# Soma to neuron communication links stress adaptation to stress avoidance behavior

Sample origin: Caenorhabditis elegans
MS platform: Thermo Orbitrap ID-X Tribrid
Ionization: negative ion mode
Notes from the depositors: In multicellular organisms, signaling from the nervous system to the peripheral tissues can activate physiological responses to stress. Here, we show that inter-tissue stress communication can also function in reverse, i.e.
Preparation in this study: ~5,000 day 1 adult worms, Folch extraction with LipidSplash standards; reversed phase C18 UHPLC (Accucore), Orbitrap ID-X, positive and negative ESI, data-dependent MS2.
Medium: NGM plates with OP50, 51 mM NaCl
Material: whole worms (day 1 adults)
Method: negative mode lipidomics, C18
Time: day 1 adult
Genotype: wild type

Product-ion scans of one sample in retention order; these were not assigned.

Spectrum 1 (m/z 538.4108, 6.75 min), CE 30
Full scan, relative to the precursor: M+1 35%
strong (>30%): 99.0086

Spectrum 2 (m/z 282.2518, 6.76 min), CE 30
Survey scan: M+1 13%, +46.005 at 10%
strong (>30%): 282.2520
medium (5-30%): 72.9169 59.5061 66.5817 126.8832 67.1863 70.4152

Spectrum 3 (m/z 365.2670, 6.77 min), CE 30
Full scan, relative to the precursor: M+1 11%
strong (>30%): 283.2639
medium (5-30%): 69.2518 127.2543

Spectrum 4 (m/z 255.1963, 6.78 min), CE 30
strong (>30%): 255.1972
medium (5-30%): 59.0136

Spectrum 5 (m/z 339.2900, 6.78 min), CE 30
strong (>30%): 339.2865
medium (5-30%): 330.9867 319.1483 131.0098

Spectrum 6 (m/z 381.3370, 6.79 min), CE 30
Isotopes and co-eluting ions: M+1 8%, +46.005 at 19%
strong (>30%): 381.3416
medium (5-30%): 121.5045 59.4474 56.9486

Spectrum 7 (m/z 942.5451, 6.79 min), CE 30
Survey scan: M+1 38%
strong (>30%): 141.0168
medium (5-30%): 434.4831
weak (<5%): 115.0406 282.9469 120.0701 622.7450

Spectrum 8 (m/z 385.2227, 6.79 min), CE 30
strong (>30%): 59.0139 350.3380 353.1717

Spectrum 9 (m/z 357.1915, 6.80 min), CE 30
strong (>30%): 59.0139 87.0084 357.1873 143.0718 145.9163 65.0392 179.9608 276.3236 141.0943

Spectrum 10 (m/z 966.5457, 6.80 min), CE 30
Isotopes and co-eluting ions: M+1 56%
strong (>30%): 141.0169
medium (5-30%): 934.1148 303.1005 719.0253

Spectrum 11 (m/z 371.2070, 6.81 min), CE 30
strong (>30%): 59.0138 87.0093 371.2119 61.3687
medium (5-30%): 78.2729 61.2796 267.4420

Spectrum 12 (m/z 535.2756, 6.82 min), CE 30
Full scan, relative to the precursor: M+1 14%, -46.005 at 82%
strong (>30%): 59.0139 97.0657 352.0289 227.2417 168.8974 351.2759 70.9698 210.1613

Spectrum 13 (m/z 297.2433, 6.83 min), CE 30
strong (>30%): 297.2433
medium (5-30%): 59.0137

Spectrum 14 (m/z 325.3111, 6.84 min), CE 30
strong (>30%): 325.3138
medium (5-30%): 112.3981 76.5841

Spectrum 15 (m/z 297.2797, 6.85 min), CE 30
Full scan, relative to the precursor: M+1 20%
strong (>30%): 297.2799
medium (5-30%): 297.2438

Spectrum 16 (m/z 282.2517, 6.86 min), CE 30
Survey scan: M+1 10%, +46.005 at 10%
strong (>30%): 282.2520
medium (5-30%): 135.4978 239.1647 252.4833

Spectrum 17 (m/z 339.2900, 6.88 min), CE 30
strong (>30%): 339.2854
medium (5-30%): 298.5090 86.5324 93.5233

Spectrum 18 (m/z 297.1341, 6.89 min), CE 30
strong (>30%): 297.2798
medium (5-30%): 297.2438
weak (<5%): 297.2080

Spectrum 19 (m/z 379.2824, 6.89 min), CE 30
strong (>30%): 297.2790
medium (5-30%): 379.2812 59.0137 125.0262

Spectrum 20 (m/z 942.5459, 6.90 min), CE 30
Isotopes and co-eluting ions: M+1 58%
strong (>30%): 141.0169
medium (5-30%): 301.2176

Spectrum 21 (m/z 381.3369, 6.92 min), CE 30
strong (>30%): 381.3423
medium (5-30%): 86.0007 135.9975 355.7522

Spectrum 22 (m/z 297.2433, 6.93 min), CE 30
strong (>30%): 297.2428
medium (5-30%): 215.0925

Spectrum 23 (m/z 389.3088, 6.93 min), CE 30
strong (>30%): 59.0138
medium (5-30%): 87.0089 115.0779 289.6992

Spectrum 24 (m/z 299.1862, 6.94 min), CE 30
strong (>30%): 299.1885 59.0140 217.0025 87.0089 281.2138
medium (5-30%): 95.9377 119.8925

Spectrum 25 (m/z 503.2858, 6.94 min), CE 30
strong (>30%): 59.0138 55.9130 348.3009 115.0763 65.0579

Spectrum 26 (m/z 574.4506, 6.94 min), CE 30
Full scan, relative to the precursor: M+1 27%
strong (>30%): 574.4518
weak (<5%): 278.2164 396.0772 298.8039 542.7355

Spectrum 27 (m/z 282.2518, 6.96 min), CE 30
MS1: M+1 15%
strong (>30%): 282.2513
medium (5-30%): 55.0307 80.7846 177.4147 57.0455

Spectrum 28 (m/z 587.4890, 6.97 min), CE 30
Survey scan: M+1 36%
strong (>30%): 448.2981
medium (5-30%): 338.7551 310.3526 224.9512 574.3645

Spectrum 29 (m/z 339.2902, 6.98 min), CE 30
strong (>30%): 339.2860
medium (5-30%): 59.0142 172.7947

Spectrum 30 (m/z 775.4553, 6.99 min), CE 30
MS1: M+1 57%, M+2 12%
strong (>30%): 279.2326 301.2171 775.4518
medium (5-30%): 257.2277 110.9852 146.0516 88.0846

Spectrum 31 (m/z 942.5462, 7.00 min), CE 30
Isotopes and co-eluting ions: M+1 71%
strong (>30%): 141.0168

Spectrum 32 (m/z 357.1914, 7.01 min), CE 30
strong (>30%): 59.0139 357.1895 87.0086
medium (5-30%): 189.7734 72.0916

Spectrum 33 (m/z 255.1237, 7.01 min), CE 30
strong (>30%): 255.1238 57.0347

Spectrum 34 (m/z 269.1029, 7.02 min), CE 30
strong (>30%): 83.8914

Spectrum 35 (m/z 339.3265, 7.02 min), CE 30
strong (>30%): 339.3296
medium (5-30%): 110.9492 292.1291 285.0381 275.0380

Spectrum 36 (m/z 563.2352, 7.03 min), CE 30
strong (>30%): 503.2147 561.7234 522.3544 518.5303 195.1461 75.0281 111.8852

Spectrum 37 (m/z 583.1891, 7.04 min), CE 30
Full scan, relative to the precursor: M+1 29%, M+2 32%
strong (>30%): 293.0710
medium (5-30%): 225.0082 361.1339 294.0712

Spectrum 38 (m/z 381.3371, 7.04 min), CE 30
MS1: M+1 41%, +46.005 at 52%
strong (>30%): 381.3405
medium (5-30%): 51.6289 125.3149 63.1733 73.6977 327.4155 52.7652 84.8359

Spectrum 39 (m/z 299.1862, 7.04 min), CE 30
strong (>30%): 59.0140 299.1887 87.0087 295.0720

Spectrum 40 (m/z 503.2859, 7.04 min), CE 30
strong (>30%): 59.0140
medium (5-30%): 113.0602 177.1529 53.9599

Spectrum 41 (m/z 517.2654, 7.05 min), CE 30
strong (>30%): 59.0139 193.4910 79.5371 128.4273 144.6468
medium (5-30%): 315.7875 103.9069

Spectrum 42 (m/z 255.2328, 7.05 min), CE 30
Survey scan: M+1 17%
strong (>30%): 255.2325
weak (<5%): 87.0086

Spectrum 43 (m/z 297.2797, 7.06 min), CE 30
strong (>30%): 297.2811
weak (<5%): 136.9732

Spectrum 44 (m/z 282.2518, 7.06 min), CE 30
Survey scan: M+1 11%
strong (>30%): 282.2516
medium (5-30%): 85.9305 121.0155 83.9190

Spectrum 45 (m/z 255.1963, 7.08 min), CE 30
strong (>30%): 255.1969
medium (5-30%): 87.0083

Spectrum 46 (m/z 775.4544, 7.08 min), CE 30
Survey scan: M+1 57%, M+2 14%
strong (>30%): 301.2170 279.2351 265.2174 775.4595
medium (5-30%): 257.2291 266.2230 343.1038 83.8739 207.7581 130.1300

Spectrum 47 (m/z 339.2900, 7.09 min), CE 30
strong (>30%): 339.2860
medium (5-30%): 75.1516 54.9332 142.3390 86.8462

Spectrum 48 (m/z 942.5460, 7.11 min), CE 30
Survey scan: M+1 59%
strong (>30%): 141.0169

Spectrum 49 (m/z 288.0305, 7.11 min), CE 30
strong (>30%): 59.0138
medium (5-30%): 203.9728 227.9723 185.9629
weak (<5%): 228.9807

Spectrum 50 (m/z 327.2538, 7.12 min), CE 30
strong (>30%): 327.2567 59.0140
medium (5-30%): 113.0603 113.0233

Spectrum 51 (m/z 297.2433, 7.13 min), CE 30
strong (>30%): 297.2798
medium (5-30%): 297.2444
weak (<5%): 297.3695

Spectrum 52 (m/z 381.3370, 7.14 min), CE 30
strong (>30%): 381.3401
medium (5-30%): 88.5173 60.8884 95.6393 95.4285 135.1556 73.1789 69.2256 86.1693

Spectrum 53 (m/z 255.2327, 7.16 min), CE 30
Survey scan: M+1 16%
strong (>30%): 255.2326
weak (<5%): 211.1705

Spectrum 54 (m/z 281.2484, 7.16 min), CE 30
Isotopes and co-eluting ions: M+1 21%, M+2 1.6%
strong (>30%): 281.2485
weak (<5%): 97.9634

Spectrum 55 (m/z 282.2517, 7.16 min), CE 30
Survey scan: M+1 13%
strong (>30%): 282.2520
medium (5-30%): 164.8072 57.6465 262.5475

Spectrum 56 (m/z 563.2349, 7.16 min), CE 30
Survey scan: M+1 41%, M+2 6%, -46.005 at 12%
strong (>30%): 503.2138
medium (5-30%): 504.2177

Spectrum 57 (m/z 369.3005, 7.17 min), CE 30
strong (>30%): 369.3033 59.0138
medium (5-30%): 101.3090 321.5933 97.5390 61.3984 168.4118 77.8773 62.4522

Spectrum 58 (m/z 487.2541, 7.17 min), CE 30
strong (>30%): 59.0138 87.0084 139.0781 212.1483 200.7849 227.9252 80.0157 374.2796

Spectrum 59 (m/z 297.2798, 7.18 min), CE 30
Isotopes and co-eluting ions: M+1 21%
strong (>30%): 297.2799
medium (5-30%): 297.2442
weak (<5%): 297.3683

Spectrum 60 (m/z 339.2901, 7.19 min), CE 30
strong (>30%): 339.2863
medium (5-30%): 51.5969 58.3803 321.6614 253.5413 80.4083 84.7945

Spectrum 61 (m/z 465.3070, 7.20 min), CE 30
strong (>30%): 59.0138 383.3532 405.2928
medium (5-30%): 98.9451 69.9628

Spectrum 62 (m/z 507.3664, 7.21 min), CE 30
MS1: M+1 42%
strong (>30%): 425.3633 59.0138 383.3523
medium (5-30%): 507.3685 55.9495

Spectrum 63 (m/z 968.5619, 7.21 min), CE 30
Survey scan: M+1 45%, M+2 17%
strong (>30%): 141.0168
weak (<5%): 303.2308

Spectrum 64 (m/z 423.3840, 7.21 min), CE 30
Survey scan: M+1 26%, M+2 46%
strong (>30%): 423.3850
weak (<5%): 87.4575 164.4785 175.6585 155.6145 86.5604 156.9405 106.8914 92.8102 132.6959 70.7634

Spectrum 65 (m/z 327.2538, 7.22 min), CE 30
strong (>30%): 327.2560 59.0138
medium (5-30%): 113.0607 87.0089 112.0803

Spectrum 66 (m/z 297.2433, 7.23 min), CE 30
strong (>30%): 297.2429
weak (<5%): 67.9005

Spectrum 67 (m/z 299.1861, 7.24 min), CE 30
strong (>30%): 299.1889 59.0138 87.0086
medium (5-30%): 167.8147

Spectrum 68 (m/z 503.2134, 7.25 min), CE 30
strong (>30%): 503.2133
medium (5-30%): 59.0138 379.1322 109.8783 134.0009

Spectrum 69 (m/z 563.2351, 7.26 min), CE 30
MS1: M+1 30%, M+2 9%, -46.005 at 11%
strong (>30%): 503.2148
medium (5-30%): 504.2162

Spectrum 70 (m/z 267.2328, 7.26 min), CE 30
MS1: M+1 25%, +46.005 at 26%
strong (>30%): 267.2332
medium (5-30%): 163.4790
weak (<5%): 55.3583 87.0088

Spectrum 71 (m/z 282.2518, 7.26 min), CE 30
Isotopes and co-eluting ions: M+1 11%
strong (>30%): 282.2518
medium (5-30%): 277.0179 57.0344 123.6037 66.4591

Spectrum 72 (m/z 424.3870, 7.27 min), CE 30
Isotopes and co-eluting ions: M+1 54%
strong (>30%): 59.0138 383.3532
medium (5-30%): 424.3867 365.3433

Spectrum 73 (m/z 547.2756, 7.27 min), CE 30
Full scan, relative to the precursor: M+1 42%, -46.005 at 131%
strong (>30%): 59.0138 70.0667 95.2509

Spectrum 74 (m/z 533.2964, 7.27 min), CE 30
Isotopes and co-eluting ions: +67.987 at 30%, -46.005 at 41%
strong (>30%): 59.0140 457.7244 285.9944 127.8874

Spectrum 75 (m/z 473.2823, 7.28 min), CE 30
strong (>30%): 473.2820 59.0138
medium (5-30%): 87.0089 150.9114

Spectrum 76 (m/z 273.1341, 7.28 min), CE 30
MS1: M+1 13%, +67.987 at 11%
strong (>30%): 59.0137 213.0772 273.1360 87.0086
medium (5-30%): 169.0880 97.0662 233.9720 140.9772

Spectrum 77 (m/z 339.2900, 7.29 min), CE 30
strong (>30%): 339.2877
medium (5-30%): 295.2259 86.9181 104.9299

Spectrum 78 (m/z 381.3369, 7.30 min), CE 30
strong (>30%): 148.5709 166.8825 121.3632 224.6968 159.2808 59.4145

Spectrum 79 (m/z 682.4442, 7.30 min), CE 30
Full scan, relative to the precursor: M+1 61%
strong (>30%): 275.2017 227.2028
medium (5-30%): 646.6825 568.5079 91.8899

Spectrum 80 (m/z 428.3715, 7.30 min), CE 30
strong (>30%): 59.0137 397.0974 79.1381 134.4060 53.3508
medium (5-30%): 87.4568

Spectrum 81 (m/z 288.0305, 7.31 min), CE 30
strong (>30%): 59.0138
medium (5-30%): 227.9728 203.9729
weak (<5%): 228.9794 185.9627

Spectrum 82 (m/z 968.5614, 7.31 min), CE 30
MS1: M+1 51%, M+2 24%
strong (>30%): 141.0168

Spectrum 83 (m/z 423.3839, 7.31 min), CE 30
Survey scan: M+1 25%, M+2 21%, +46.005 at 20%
strong (>30%): 423.3850
medium (5-30%): 84.0636 387.2569 405.3223 319.9215

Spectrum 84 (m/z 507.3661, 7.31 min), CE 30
strong (>30%): 425.3620 59.0137 83.4619 65.3695 374.5205 110.6468

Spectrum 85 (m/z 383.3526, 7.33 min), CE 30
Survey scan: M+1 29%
strong (>30%): 383.3530
medium (5-30%): 337.3461

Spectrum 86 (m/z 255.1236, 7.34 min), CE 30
strong (>30%): 255.1225 111.1180

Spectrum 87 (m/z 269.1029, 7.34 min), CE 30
strong (>30%): 269.2492 269.2124
medium (5-30%): 269.1772 268.2402

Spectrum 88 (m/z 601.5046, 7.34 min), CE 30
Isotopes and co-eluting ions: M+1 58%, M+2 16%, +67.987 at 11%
strong (>30%): 95.0993 93.7339 104.0203

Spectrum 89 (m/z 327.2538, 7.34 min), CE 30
strong (>30%): 327.2568 59.0139
medium (5-30%): 269.1750 72.9429 117.8627

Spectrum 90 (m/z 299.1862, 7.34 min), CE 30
strong (>30%): 59.0139 299.1886 217.0029 141.8357 270.2757

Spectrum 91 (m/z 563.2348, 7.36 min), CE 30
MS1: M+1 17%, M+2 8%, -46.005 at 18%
strong (>30%): 503.2151
medium (5-30%): 62.9461 246.8652 91.2299 103.3132
